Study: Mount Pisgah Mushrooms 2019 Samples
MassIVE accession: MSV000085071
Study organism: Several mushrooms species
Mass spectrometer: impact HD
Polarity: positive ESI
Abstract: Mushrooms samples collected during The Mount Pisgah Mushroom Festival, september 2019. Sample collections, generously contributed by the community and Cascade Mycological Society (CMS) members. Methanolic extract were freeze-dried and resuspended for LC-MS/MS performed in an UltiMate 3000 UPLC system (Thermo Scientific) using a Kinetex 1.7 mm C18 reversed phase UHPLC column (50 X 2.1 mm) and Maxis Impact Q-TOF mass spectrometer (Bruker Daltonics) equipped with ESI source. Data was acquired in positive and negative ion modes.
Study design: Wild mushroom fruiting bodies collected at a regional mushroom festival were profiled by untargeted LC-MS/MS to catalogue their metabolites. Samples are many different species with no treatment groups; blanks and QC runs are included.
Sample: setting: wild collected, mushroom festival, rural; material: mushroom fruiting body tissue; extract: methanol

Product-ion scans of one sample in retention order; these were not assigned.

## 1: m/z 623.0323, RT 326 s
```
(261.1122; 111);
(289.9308; 49);
(319.2155; 46);
(331.9435; 72);
(351.9511; 45);
(393.9625; 162);
(395.9601; 50);
(413.9690; 125);
(415.9651; 102);
(455.9811; 165);
(457.9802; 46);
(475.9892; 171);
(477.9858; 353);
(523.3519; 139);
(540.0038; 896);
(541.0079; 80);
(558.0148; 265);
(623.0316; 999)
```

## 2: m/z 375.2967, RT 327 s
```
(105.0433; 512);
(109.0759; 343);
(133.0780; 487);
(157.0790; 887);
(159.0949; 589);
(173.1127; 764);
(185.1134; 554);
(195.1015; 470);
(223.1322; 592);
(235.1319; 929);
(236.1375; 719);
(249.1516; 610);
(250.1542; 999);
(251.1613; 487);
(341.1985; 403);
(373.2216; 743);
(373.2654; 862);
(375.2947; 592)
```

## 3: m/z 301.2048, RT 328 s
```
(91.0263; 104);
(105.0435; 82);
(109.0743; 91);
(117.0444; 230);
(131.0616; 426);
(133.0772; 999);
(134.0810; 106);
(143.0625; 208);
(145.0789; 106);
(147.0946; 86);
(157.0803; 54);
(159.0954; 511);
(173.1126; 388);
(181.0806; 52);
(183.0968; 55);
(185.1134; 179);
(199.1301; 63);
(255.1970; 65)
```

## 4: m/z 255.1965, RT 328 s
```
(91.0254; 41);
(117.0444; 52);
(128.0383; 98);
(129.0459; 123);
(131.0617; 808);
(132.0636; 72);
(143.0627; 419);
(144.0653; 38);
(155.0392; 34);
(155.0654; 54);
(157.0786; 65);
(159.0955; 33);
(171.0948; 48);
(173.1124; 999);
(174.1149; 124);
(185.1134; 654);
(186.1150; 38);
(213.0198; 51)
```

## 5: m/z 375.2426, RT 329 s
```
(95.0574; 85);
(131.0598; 105);
(195.0992; 81);
(209.1156; 68);
(223.1375; 70);
(235.1361; 108);
(236.1402; 78);
(248.1378; 78);
(250.1596; 121);
(251.1605; 87);
(298.9900; 72);
(317.1725; 69);
(328.2541; 127);
(329.2572; 92);
(343.1224; 82);
(350.2227; 76);
(373.2619; 94);
(375.2432; 999)
```

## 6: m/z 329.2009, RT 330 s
```
(117.0450; 25);
(145.0421; 29);
(157.0431; 48);
(159.0966; 16);
(171.0605; 170);
(172.0643; 22);
(187.0927; 999);
(188.0962; 114);
(199.0934; 107);
(209.1148; 38);
(213.1104; 215);
(214.1146; 29);
(226.1189; 21);
(227.1268; 137);
(228.1316; 17);
(269.1765; 73);
(271.1922; 20);
(329.2009; 22)
```

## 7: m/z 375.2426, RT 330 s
```
(107.0567; 60);
(121.0772; 51);
(157.0811; 59);
(170.0249; 94);
(187.0899; 89);
(209.1128; 77);
(236.1449; 63);
(248.1412; 54);
(250.1609; 67);
(271.1933; 144);
(287.1689; 50);
(328.2522; 999);
(329.1978; 58);
(329.2575; 349);
(330.2622; 57);
(373.2359; 67);
(373.2840; 71);
(375.2429; 206)
```

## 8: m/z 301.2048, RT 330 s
```
(95.0587; 101);
(105.0429; 117);
(109.0749; 176);
(117.0438; 58);
(123.0927; 59);
(131.0620; 293);
(133.0775; 999);
(143.0628; 71);
(147.0937; 117);
(159.0948; 153);
(165.0690; 85);
(171.0959; 72);
(173.1129; 323);
(185.1126; 132);
(199.1308; 63);
(255.1979; 59);
(299.1882; 89);
(301.2047; 66)
```

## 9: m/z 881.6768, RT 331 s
```
(95.0576; 475);
(109.0751; 704);
(121.0766; 433);
(123.0917; 524);
(135.0932; 657);
(147.0944; 542);
(149.1108; 999);
(161.1108; 499);
(163.1276; 759);
(175.1286; 378);
(177.1436; 524);
(189.1450; 452);
(191.1608; 411);
(203.1617; 663);
(215.1628; 380);
(217.1783; 402);
(611.5546; 491);
(791.6194; 534)
```

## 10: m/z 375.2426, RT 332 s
```
(105.0440; 76);
(109.0747; 164);
(148.9883; 71);
(157.0795; 127);
(163.0976; 67);
(171.1010; 70);
(197.1127; 85);
(222.1262; 63);
(255.1957; 127);
(271.1935; 545);
(272.2021; 91);
(317.1713; 62);
(331.2178; 112);
(335.1816; 72);
(336.1907; 65);
(350.2242; 83);
(373.2692; 64);
(375.2427; 999)
```

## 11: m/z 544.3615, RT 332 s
```
(93.0408; 204);
(107.0589; 274);
(109.0745; 304);
(134.0209; 499);
(135.0935; 269);
(145.0788; 357);
(149.1115; 221);
(157.0795; 795);
(159.0948; 202);
(173.0756; 999);
(175.0913; 552);
(185.0787; 243);
(187.0931; 267);
(191.0888; 214);
(195.0984; 203);
(377.3120; 448);
(524.3729; 199);
(526.3118; 336)
```

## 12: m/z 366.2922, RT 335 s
```
(67.0223; 34);
(81.0403; 88);
(86.0312; 999);
(87.0152; 253);
(87.0341; 43);
(91.0260; 45);
(93.0417; 48);
(95.0576; 155);
(104.0443; 319);
(105.0451; 54);
(107.0596; 32);
(109.0749; 77);
(119.0597; 46);
(121.0768; 40);
(123.0911; 46);
(133.0790; 32);
(263.2257; 31);
(309.2666; 203)
```

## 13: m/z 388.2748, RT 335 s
```
(81.0426; 30);
(83.0576; 24);
(86.0675; 89);
(105.0429; 32);
(131.0622; 45);
(133.0767; 41);
(171.0952; 44);
(173.1128; 201);
(174.1147; 26);
(185.1117; 26);
(196.1054; 26);
(209.1140; 30);
(239.1305; 24);
(369.1116; 64);
(369.2756; 29);
(385.2850; 165);
(386.2867; 177);
(388.2737; 999)
```

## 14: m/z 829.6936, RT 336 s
```
(184.0545; 7);
(389.3087; 9);
(528.3640; 37);
(529.3707; 16);
(829.6936; 999)
```

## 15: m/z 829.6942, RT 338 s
```
(184.0549; 48);
(321.2295; 44);
(343.2140; 22);
(365.1892; 48);
(366.1862; 17);
(388.2667; 16);
(425.2088; 999);
(426.2135; 185);
(427.2174; 30);
(447.3034; 102);
(448.3060; 19);
(465.2930; 20);
(528.3658; 98);
(529.3102; 23);
(529.3651; 54);
(533.3179; 17);
(534.3854; 13);
(829.6928; 668)
```

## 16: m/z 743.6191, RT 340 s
```
(184.0522; 59);
(191.1617; 15);
(222.0606; 14);
(262.1672; 45);
(263.1623; 17);
(306.1569; 53);
(337.2679; 23);
(437.1928; 17);
(447.2811; 21);
(467.3038; 14);
(491.3679; 13);
(599.5038; 75);
(600.5059; 25);
(603.5351; 26);
(604.5411; 15);
(741.4720; 19);
(741.5306; 12);
(743.6185; 999)
```

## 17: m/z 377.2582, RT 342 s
```
(107.0583; 122);
(149.1110; 158);
(155.0638; 72);
(157.0791; 999);
(158.0831; 121);
(159.0956; 666);
(171.0963; 147);
(183.0970; 74);
(197.1163; 124);
(199.1284; 83);
(211.1304; 87);
(237.1502; 109);
(249.1491; 76);
(251.1636; 195);
(252.1707; 166);
(253.1787; 158);
(375.2979; 151);
(377.2571; 83)
```

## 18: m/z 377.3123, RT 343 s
```
(69.0385; 171);
(157.0797; 926);
(159.0957; 315);
(183.0959; 144);
(193.0843; 150);
(195.0991; 273);
(197.1140; 156);
(208.1083; 267);
(209.1143; 387);
(211.1301; 202);
(223.1309; 260);
(234.1252; 170);
(235.1331; 566);
(249.1493; 812);
(250.1567; 616);
(251.1627; 406);
(375.2953; 999);
(377.3115; 362)
```

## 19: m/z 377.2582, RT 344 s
```
(130.9773; 57);
(148.9930; 32);
(157.0792; 92);
(159.0960; 30);
(197.1134; 31);
(209.1145; 44);
(211.1301; 38);
(221.1170; 34);
(235.1335; 73);
(249.1499; 58);
(250.1541; 132);
(251.1604; 65);
(319.1815; 36);
(320.1842; 39);
(337.1956; 124);
(338.2021; 38);
(375.2965; 108);
(377.2579; 999)
```

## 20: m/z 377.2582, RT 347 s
```
(95.0581; 18);
(107.0592; 18);
(109.0743; 20);
(157.0790; 37);
(195.0983; 25);
(197.1167; 24);
(209.1148; 38);
(223.1324; 24);
(234.1233; 23);
(235.1328; 61);
(236.1365; 21);
(249.1504; 82);
(250.1568; 81);
(251.1658; 42);
(337.1950; 24);
(338.1989; 32);
(375.2956; 125);
(377.2576; 999)
```

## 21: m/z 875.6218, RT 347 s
```
(377.2585; 548);
(378.2640; 100);
(447.2840; 258);
(448.2861; 142);
(449.2966; 999);
(450.3023; 303);
(451.3062; 102);
(479.3041; 246);
(519.2587; 866);
(519.3006; 712);
(520.2624; 309);
(520.3018; 373);
(521.2790; 240);
(521.3217; 211);
(523.3000; 676);
(524.3097; 195);
(525.3163; 215);
(526.3469; 224)
```

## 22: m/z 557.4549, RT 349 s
```
(86.0682; 149);
(93.0410; 116);
(95.0572; 210);
(109.0744; 138);
(121.0761; 103);
(133.0781; 147);
(147.0944; 125);
(149.1106; 137);
(159.0961; 176);
(161.1111; 174);
(201.1442; 116);
(277.2032; 112);
(311.1367; 144);
(380.2044; 108);
(487.3751; 126);
(554.3005; 225);
(555.3178; 108);
(557.4545; 999)
```

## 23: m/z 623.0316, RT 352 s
```
(289.9327; 52);
(331.9454; 85);
(351.9504; 72);
(353.9438; 38);
(393.9644; 158);
(413.9687; 111);
(415.9664; 108);
(455.9815; 141);
(457.9764; 41);
(475.9891; 146);
(477.9852; 327);
(478.9867; 44);
(540.0029; 915);
(541.0042; 66);
(558.0141; 261);
(623.0315; 999)
```

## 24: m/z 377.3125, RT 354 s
```
(72.0513; 130);
(118.0617; 123);
(142.0546; 134);
(157.0791; 999);
(158.0828; 139);
(159.0945; 455);
(171.0978; 145);
(183.0990; 121);
(195.0971; 205);
(209.1150; 220);
(211.1296; 192);
(223.1311; 288);
(235.1326; 403);
(249.1486; 433);
(250.1559; 397);
(251.1651; 299);
(375.2977; 532);
(377.3106; 506)
```

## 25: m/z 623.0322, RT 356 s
```
(289.9312; 54);
(331.9449; 78);
(351.9500; 49);
(393.9640; 157);
(395.9594; 41);
(413.9713; 109);
(415.9661; 99);
(450.3152; 72);
(455.9819; 180);
(475.9914; 160);
(477.9856; 294);
(540.0035; 828);
(541.0052; 92);
(558.0156; 231);
(623.0316; 999)
```

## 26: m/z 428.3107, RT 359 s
```
(81.0403; 25);
(93.0424; 26);
(95.0589; 33);
(103.0276; 22);
(109.0769; 23);
(120.0555; 999);
(121.0591; 109);
(131.0252; 43);
(133.0772; 31);
(147.0944; 23);
(149.0369; 52);
(157.0789; 22);
(166.0657; 398);
(167.0674; 42);
(173.0781; 28);
(185.1149; 21);
(283.1609; 21);
(409.3021; 21)
```

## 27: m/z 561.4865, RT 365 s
```
(95.0583; 91);
(109.0749; 98);
(123.0929; 68);
(135.0932; 51);
(137.1096; 65);
(151.1265; 45);
(293.2355; 90);
(307.2514; 83);
(308.2539; 44);
(321.2715; 68);
(377.3344; 85);
(391.3485; 96);
(405.3664; 117);
(477.3920; 77);
(525.4592; 42);
(543.4757; 136);
(544.4801; 58);
(561.4855; 999)
```

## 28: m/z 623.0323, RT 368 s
```
(331.9442; 95);
(351.9486; 51);
(353.9481; 54);
(393.9636; 164);
(413.9707; 97);
(415.9657; 93);
(455.9830; 148);
(457.9801; 42);
(475.9917; 155);
(477.9859; 300);
(540.0026; 909);
(541.0062; 93);
(558.0136; 265);
(623.0311; 999)
```

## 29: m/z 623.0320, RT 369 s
```
(289.9334; 62);
(290.9162; 40);
(331.9454; 94);
(351.9514; 65);
(393.9623; 178);
(413.9691; 85);
(415.9639; 93);
(455.9828; 134);
(457.9780; 53);
(475.9885; 138);
(477.9838; 292);
(540.0029; 785);
(541.0066; 88);
(558.0162; 270);
(623.0316; 999)
```

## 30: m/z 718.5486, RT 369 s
```
(111.0908; 152);
(205.1784; 150);
(226.1995; 153);
(244.2116; 528);
(249.1340; 308);
(259.2262; 503);
(276.2556; 866);
(277.2404; 340);
(282.2661; 213);
(294.2666; 999);
(502.4610; 235);
(503.4624; 190);
(520.4686; 427);
(521.4745; 260);
(538.4775; 935);
(539.4831; 454);
(575.5063; 206);
(585.4156; 185)
```

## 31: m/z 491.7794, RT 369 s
```
(127.0086; 165);
(184.0710; 181);
(185.0795; 130);
(186.0878; 582);
(230.0786; 581);
(301.2041; 258);
(319.2216; 111);
(321.1714; 284);
(323.0934; 82);
(339.1832; 171);
(379.1588; 97);
(448.2854; 117);
(449.2969; 999);
(450.3005; 283);
(451.3138; 100);
(467.3105; 136);
(473.2285; 168);
(489.2971; 127)
```

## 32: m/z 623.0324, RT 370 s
```
(125.9665; 52);
(287.9352; 41);
(289.9305; 44);
(290.9150; 57);
(331.9442; 101);
(351.9515; 62);
(353.9498; 39);
(393.9633; 199);
(413.9692; 132);
(415.9662; 116);
(455.9828; 194);
(457.9754; 74);
(475.9896; 194);
(477.9851; 350);
(540.0034; 961);
(541.0071; 82);
(558.0171; 321);
(623.0309; 999)
```

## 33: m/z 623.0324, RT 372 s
```
(291.9276; 42);
(331.9438; 100);
(351.9498; 53);
(393.9638; 183);
(413.9699; 117);
(415.9669; 96);
(455.9818; 168);
(457.9760; 42);
(475.9905; 183);
(477.9840; 294);
(478.9891; 59);
(540.0043; 890);
(541.0071; 102);
(558.0144; 307);
(623.0314; 999)
```

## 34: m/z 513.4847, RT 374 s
```
(71.0548; 66);
(81.0405; 53);
(83.0566; 54);
(85.0720; 118);
(86.0684; 57);
(95.0578; 154);
(103.0481; 57);
(109.0754; 136);
(123.0931; 81);
(137.1093; 53);
(239.2217; 322);
(240.2253; 72);
(256.2490; 47);
(257.2333; 999);
(258.2373; 193);
(275.2450; 219);
(283.2478; 49);
(369.1952; 61)
```

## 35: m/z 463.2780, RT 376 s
```
(80.9191; 8);
(86.0660; 8);
(105.0416; 9);
(109.0757; 6);
(131.0240; 11);
(158.9838; 36);
(171.0008; 7);
(233.1361; 7);
(355.2155; 358);
(356.2189; 89);
(357.2223; 26);
(373.2259; 20);
(419.2438; 10);
(419.2888; 10);
(427.3062; 9);
(461.2631; 17);
(461.3275; 12);
(463.2770; 999)
```

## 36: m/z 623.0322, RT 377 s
```
(289.9324; 44);
(331.9417; 113);
(351.9500; 75);
(373.9563; 42);
(393.9639; 150);
(395.9607; 45);
(413.9691; 104);
(415.9652; 97);
(455.9818; 163);
(457.9812; 44);
(475.9888; 205);
(477.9855; 323);
(478.9866; 39);
(540.0035; 971);
(541.0048; 78);
(558.0148; 267);
(623.0310; 999)
```

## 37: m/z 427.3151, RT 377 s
```
(107.0596; 305);
(109.0745; 536);
(121.0766; 417);
(135.0932; 467);
(147.0939; 338);
(149.1090; 408);
(161.0741; 406);
(187.1296; 374);
(191.0874; 417);
(199.1295; 364);
(229.1444; 328);
(326.2366; 704);
(340.2541; 364);
(369.2281; 614);
(382.3023; 999);
(409.3055; 364);
(411.3186; 492);
(425.3015; 376)
```

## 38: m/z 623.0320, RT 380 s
```
(289.9324; 53);
(329.9477; 40);
(331.9455; 107);
(351.9531; 64);
(353.9478; 40);
(393.9633; 181);
(413.9708; 111);
(415.9665; 103);
(455.9822; 132);
(457.9768; 44);
(475.9886; 180);
(477.9857; 311);
(478.9804; 42);
(540.0042; 931);
(541.0092; 90);
(558.0156; 313);
(623.0317; 999)
```

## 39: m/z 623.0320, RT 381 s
```
(137.0365; 72);
(249.1335; 77);
(289.9298; 69);
(291.9248; 43);
(331.9439; 101);
(351.9505; 95);
(373.9535; 39);
(393.9641; 230);
(413.9720; 129);
(415.9667; 118);
(455.9839; 187);
(457.9795; 59);
(475.9890; 206);
(477.9865; 335);
(540.0036; 979);
(541.0049; 106);
(558.0140; 305);
(623.0319; 999)
```

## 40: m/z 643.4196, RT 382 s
```
(86.0689; 11);
(157.0822; 7);
(179.1218; 9);
(191.1601; 9);
(206.1384; 31);
(307.1405; 255);
(308.1432; 53);
(319.2265; 11);
(321.2310; 141);
(322.2371; 31);
(337.2672; 18);
(341.2019; 9);
(363.1726; 83);
(364.1764; 7);
(508.4678; 10);
(640.4221; 15);
(641.4277; 36);
(643.4181; 999)
```

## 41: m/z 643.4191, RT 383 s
```
(86.0671; 10);
(206.1372; 18);
(207.1452; 6);
(307.1401; 105);
(308.1464; 30);
(319.2128; 8);
(320.2179; 6);
(321.2325; 27);
(322.2322; 8);
(337.2643; 11);
(363.1687; 28);
(364.1732; 6);
(640.4160; 14);
(641.4149; 21);
(643.4181; 999)
```

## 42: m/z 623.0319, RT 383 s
```
(137.0358; 62);
(249.1331; 90);
(289.9302; 46);
(291.9258; 45);
(331.9435; 99);
(351.9491; 50);
(393.9650; 181);
(413.9698; 88);
(415.9663; 119);
(455.9845; 134);
(457.9804; 52);
(475.9910; 169);
(477.9874; 321);
(540.0034; 824);
(541.0051; 84);
(558.0166; 221);
(585.4144; 44);
(623.0318; 999)
```

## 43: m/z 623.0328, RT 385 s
```
(289.9307; 72);
(331.9443; 76);
(333.9415; 42);
(351.9515; 79);
(353.9458; 42);
(393.9637; 188);
(395.9584; 49);
(413.9709; 93);
(415.9661; 111);
(455.9825; 183);
(457.9783; 70);
(475.9913; 198);
(477.9847; 330);
(478.9828; 55);
(540.0038; 856);
(541.0077; 80);
(558.0145; 279);
(623.0320; 999)
```

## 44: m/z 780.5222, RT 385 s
```
(163.9873; 176);
(175.1287; 153);
(184.0544; 800);
(207.9810; 199);
(303.2210; 291);
(304.2281; 109);
(306.2681; 75);
(337.2659; 149);
(359.2509; 691);
(360.2529; 143);
(597.4932; 143);
(599.5022; 148);
(619.4589; 79);
(637.4830; 72);
(639.4996; 999);
(640.5055; 504);
(641.5018; 85);
(760.4835; 92)
```

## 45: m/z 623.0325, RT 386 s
```
(289.9315; 62);
(290.9173; 54);
(331.9440; 108);
(333.9394; 43);
(351.9492; 52);
(373.9585; 46);
(393.9628; 188);
(395.9593; 45);
(413.9700; 139);
(415.9646; 117);
(455.9825; 153);
(457.9782; 74);
(475.9915; 199);
(477.9840; 328);
(540.0034; 937);
(541.0091; 98);
(558.0133; 354);
(623.0314; 999)
```

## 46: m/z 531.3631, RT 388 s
```
(105.0447; 38);
(109.0771; 26);
(122.0717; 32);
(123.0169; 23);
(124.0142; 19);
(133.0782; 19);
(184.9581; 19);
(229.0697; 29);
(233.1335; 22);
(251.1130; 26);
(279.0944; 20);
(337.2634; 33);
(411.3208; 61);
(445.3015; 20);
(489.3451; 25);
(528.3896; 112);
(529.4027; 180);
(531.3626; 999)
```

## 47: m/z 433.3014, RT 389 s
```
(95.0591; 18);
(97.0745; 14);
(98.9539; 14);
(121.0749; 14);
(133.0767; 28);
(147.0952; 17);
(154.9861; 23);
(173.1103; 26);
(180.9759; 13);
(184.9609; 23);
(299.1903; 24);
(337.2699; 14);
(338.2669; 16);
(365.0944; 14);
(430.3236; 16);
(431.1867; 15);
(431.2857; 195);
(433.3031; 999)
```

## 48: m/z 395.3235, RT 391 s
```
(69.0390; 479);
(83.0564; 640);
(145.0796; 398);
(157.0802; 813);
(159.0948; 452);
(171.0961; 465);
(183.0975; 435);
(197.1143; 500);
(199.1297; 570);
(209.1161; 490);
(211.1307; 999);
(225.1477; 448);
(249.1513; 377);
(250.1569; 434);
(251.1644; 958);
(253.1796; 510);
(375.2962; 659);
(395.3245; 479)
```

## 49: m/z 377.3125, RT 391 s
```
(81.0405; 39);
(93.0415; 45);
(95.0587; 42);
(107.0586; 68);
(121.0769; 44);
(135.0937; 49);
(142.0539; 74);
(149.1099; 134);
(157.0798; 999);
(158.0834; 145);
(159.0957; 618);
(160.0999; 88);
(171.0961; 130);
(197.1142; 58);
(251.1634; 64);
(253.1786; 52);
(375.2962; 62);
(377.3126; 713)
```

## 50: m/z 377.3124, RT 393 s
```
(142.0570; 105);
(149.1089; 124);
(157.0798; 999);
(158.0824; 78);
(159.0954; 522);
(160.0990; 82);
(171.0957; 111);
(185.1145; 58);
(195.0994; 66);
(197.1137; 115);
(225.1491; 58);
(237.1476; 63);
(249.1515; 85);
(250.1569; 97);
(251.1654; 60);
(252.1707; 63);
(375.2970; 116);
(377.3115; 945)
```

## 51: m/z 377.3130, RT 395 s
```
(69.0380; 77);
(107.0580; 138);
(121.0779; 76);
(135.0921; 54);
(142.0559; 63);
(149.1111; 121);
(157.0790; 999);
(158.0815; 94);
(159.0948; 464);
(160.0988; 106);
(171.0992; 74);
(195.0933; 50);
(197.1126; 101);
(209.1157; 63);
(250.1599; 85);
(252.1686; 57);
(375.2973; 113);
(377.3121; 589)
```

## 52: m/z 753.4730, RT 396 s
```
(184.0544; 376);
(263.2248; 73);
(277.2048; 61);
(319.2135; 312);
(320.2226; 118);
(337.2269; 179);
(473.2189; 67);
(599.4982; 138);
(600.5077; 58);
(635.4616; 84);
(653.4756; 419);
(654.4807; 183);
(655.4939; 999);
(656.4926; 441);
(657.4998; 111);
(673.5055; 65);
(751.4626; 166);
(753.4761; 350)
```

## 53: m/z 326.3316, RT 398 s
```
(69.0363; 21);
(83.0553; 19);
(85.0720; 27);
(88.0459; 20);
(95.0583; 41);
(97.0725; 25);
(100.0502; 17);
(102.0635; 24);
(103.0474; 19);
(111.0551; 16);
(111.0905; 15);
(256.2498; 490);
(257.2564; 51);
(258.2566; 25);
(282.3019; 21);
(285.2698; 54);
(324.3152; 15);
(326.3322; 999)
```

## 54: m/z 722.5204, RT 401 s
```
(496.3218; 9);
(621.4864; 6);
(722.5203; 999)
```

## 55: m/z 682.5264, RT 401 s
```
(96.0525; 33);
(244.2123; 126);
(247.2270; 31);
(259.2284; 142);
(260.2306; 38);
(276.2560; 999);
(277.2593; 222);
(278.2648; 35);
(294.2671; 87);
(310.2619; 32);
(322.2647; 29);
(340.2755; 127);
(502.4587; 229);
(503.4651; 108);
(504.4724; 107);
(505.4779; 32);
(520.4708; 46);
(682.5273; 79)
```

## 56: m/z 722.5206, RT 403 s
```
(86.0683; 6);
(496.3214; 9);
(722.5202; 999)
```

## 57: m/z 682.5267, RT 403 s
```
(147.0948; 33);
(244.2116; 154);
(247.2250; 29);
(249.1344; 38);
(259.2281; 113);
(260.2325; 35);
(276.2556; 999);
(277.2590; 208);
(278.2626; 31);
(294.2683; 89);
(310.2629; 66);
(322.2607; 31);
(340.2769; 102);
(502.4586; 181);
(503.4617; 79);
(504.4727; 87);
(520.4709; 51);
(682.5264; 56)
```

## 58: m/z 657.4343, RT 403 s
```
(249.1322; 7);
(321.1574; 150);
(322.1587; 18);
(337.2627; 10);
(357.1906; 5);
(377.1864; 43);
(639.4607; 9);
(640.4627; 12);
(655.4085; 5);
(655.4798; 6);
(657.4349; 999)
```

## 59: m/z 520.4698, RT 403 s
```
(83.0582; 51);
(108.0531; 46);
(122.0754; 41);
(135.0941; 59);
(148.0968; 60);
(184.0555; 88);
(244.2122; 130);
(247.2314; 45);
(259.2263; 78);
(264.2551; 72);
(276.2555; 999);
(277.2613; 247);
(294.2681; 139);
(295.2696; 44);
(340.2690; 46);
(361.1815; 133);
(517.3777; 74);
(518.3642; 53)
```

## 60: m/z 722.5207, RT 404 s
```
(292.2128; 5);
(496.3228; 6);
(560.4635; 6);
(599.5037; 25);
(600.5054; 9);
(621.4846; 30);
(622.4905; 11);
(719.4665; 14);
(720.4697; 7);
(722.5200; 999)
```

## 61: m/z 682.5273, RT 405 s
```
(96.0534; 67);
(133.0770; 45);
(244.2148; 164);
(259.2271; 159);
(276.2553; 999);
(277.2581; 153);
(294.2708; 69);
(322.2622; 35);
(340.2755; 81);
(502.4578; 166);
(503.4586; 56);
(504.4692; 69);
(505.4890; 43);
(520.4673; 50);
(544.4662; 35);
(622.0315; 47);
(679.4803; 66);
(682.5291; 51)
```

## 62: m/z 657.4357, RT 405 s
```
(147.0180; 35);
(220.1572; 54);
(290.1366; 60);
(319.2168; 44);
(321.1541; 142);
(322.1582; 45);
(323.1875; 33);
(339.1833; 36);
(341.1963; 54);
(359.2121; 94);
(377.1920; 35);
(639.4598; 200);
(640.4612; 132);
(641.4681; 34);
(654.4247; 38);
(655.3844; 37);
(655.4445; 36);
(657.4354; 999)
```

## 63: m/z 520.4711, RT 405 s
```
(104.0804; 32);
(121.0761; 31);
(184.0536; 104);
(244.2151; 32);
(249.0535; 47);
(276.2560; 110);
(305.1197; 191);
(306.1209; 44);
(361.1841; 999);
(362.1907; 151);
(363.1914; 48);
(417.2502; 529);
(418.2511; 179);
(473.3132; 318);
(474.3150; 69);
(477.2954; 44);
(517.3726; 105);
(518.3849; 34)
```

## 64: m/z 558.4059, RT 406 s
```
(86.0677; 999);
(87.0704; 58);
(88.0847; 20);
(109.0740; 14);
(167.0496; 17);
(185.0788; 117);
(186.0847; 18);
(229.0689; 27);
(247.1183; 25);
(267.1657; 16);
(361.1846; 129);
(362.1858; 21);
(365.0920; 14);
(395.2750; 16);
(417.2521; 79);
(418.2535; 15);
(473.3101; 31);
(495.2924; 16)
```

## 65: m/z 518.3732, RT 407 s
```
(184.0509; 11);
(249.0556; 39);
(250.0543; 13);
(305.1178; 205);
(306.1200; 37);
(361.1846; 999);
(362.1872; 237);
(363.1884; 29);
(417.2490; 476);
(418.2525; 124);
(419.2520; 26);
(473.3126; 248);
(474.3167; 90);
(475.3168; 12)
```

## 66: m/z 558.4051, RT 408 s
```
(86.0677; 999);
(105.0469; 43);
(153.0300; 39);
(163.0166; 38);
(185.0767; 64);
(191.0511; 98);
(195.0491; 66);
(221.1011; 48);
(223.0751; 36);
(229.0730; 57);
(247.1149; 44);
(261.1352; 36);
(263.1522; 52);
(279.1445; 105);
(361.1830; 137);
(417.2458; 91);
(555.3752; 54);
(558.4026; 49)
```

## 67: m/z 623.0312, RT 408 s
```
(289.1274; 219);
(289.9316; 56);
(331.9439; 88);
(333.9405; 40);
(345.1580; 49);
(351.9529; 51);
(393.9635; 150);
(413.9671; 131);
(415.9662; 109);
(455.9835; 118);
(457.9804; 57);
(475.9893; 156);
(477.9861; 294);
(540.0038; 800);
(541.0089; 60);
(558.0155; 204);
(623.0327; 999)
```

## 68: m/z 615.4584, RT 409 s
```
(107.0584; 10);
(161.1135; 12);
(181.0636; 19);
(191.1626; 12);
(195.0827; 10);
(249.1295; 9);
(291.2248; 9);
(317.2019; 10);
(319.2162; 51);
(320.2191; 9);
(335.2101; 68);
(336.2143; 24);
(337.2270; 45);
(338.2252; 10);
(612.5033; 11);
(613.4478; 25);
(613.4988; 14);
(615.4590; 999)
```

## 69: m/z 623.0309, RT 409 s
```
(289.9313; 53);
(331.9432; 89);
(351.9490; 37);
(353.9468; 37);
(373.9586; 36);
(393.9641; 131);
(413.9699; 93);
(415.9672; 108);
(455.9830; 171);
(457.9771; 47);
(475.9897; 169);
(477.9847; 298);
(478.9869; 40);
(540.0042; 801);
(541.0078; 90);
(558.0142; 274);
(623.0319; 999)
```

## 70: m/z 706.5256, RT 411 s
```
(86.0674; 11);
(105.0456; 14);
(135.0934; 14);
(176.0484; 11);
(247.1516; 11);
(253.1805; 15);
(277.2024; 11);
(319.2136; 12);
(361.1579; 13);
(467.3703; 23);
(507.3973; 15);
(526.4597; 12);
(569.4549; 11);
(611.4736; 22);
(703.4057; 18);
(704.4111; 11);
(704.4881; 19);
(706.5247; 999)
```

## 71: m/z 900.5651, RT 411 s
```
(121.0779; 17);
(152.0467; 19);
(161.1124; 14);
(188.0724; 71);
(206.0837; 16);
(220.0207; 57);
(261.2067; 16);
(263.2254; 24);
(268.0449; 25);
(286.0572; 33);
(304.0670; 38);
(597.4864; 999);
(598.4901; 433);
(599.4952; 108);
(816.5188; 47);
(817.5236; 26);
(864.5415; 17);
(900.5623; 31)
```

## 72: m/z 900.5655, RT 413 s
```
(95.0572; 24);
(109.0752; 39);
(135.0914; 33);
(152.0491; 22);
(188.0729; 85);
(220.0237; 39);
(261.2054; 33);
(263.2247; 33);
(304.0680; 30);
(317.2367; 24);
(597.4863; 999);
(598.4908; 391);
(599.4904; 93);
(736.5362; 168);
(737.5407; 58);
(816.5269; 101);
(817.5213; 25);
(900.5662; 29)
```

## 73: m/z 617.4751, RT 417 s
```
(289.9293; 18);
(319.2121; 27);
(331.9423; 28);
(337.2251; 80);
(338.2282; 27);
(353.9449; 17);
(373.9512; 28);
(393.9634; 71);
(413.9678; 46);
(415.9682; 48);
(455.9841; 49);
(475.9912; 62);
(477.9852; 124);
(540.0045; 303);
(558.0144; 144);
(615.4584; 111);
(615.5818; 18);
(617.4745; 999)
```

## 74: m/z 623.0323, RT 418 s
```
(289.9313; 40);
(291.9258; 39);
(321.2325; 59);
(331.9438; 69);
(351.9522; 54);
(353.9477; 59);
(393.9617; 168);
(413.9698; 93);
(415.9659; 126);
(455.9815; 130);
(475.9904; 181);
(477.9844; 275);
(540.0023; 807);
(541.0063; 83);
(558.0174; 248);
(623.0319; 999)
```
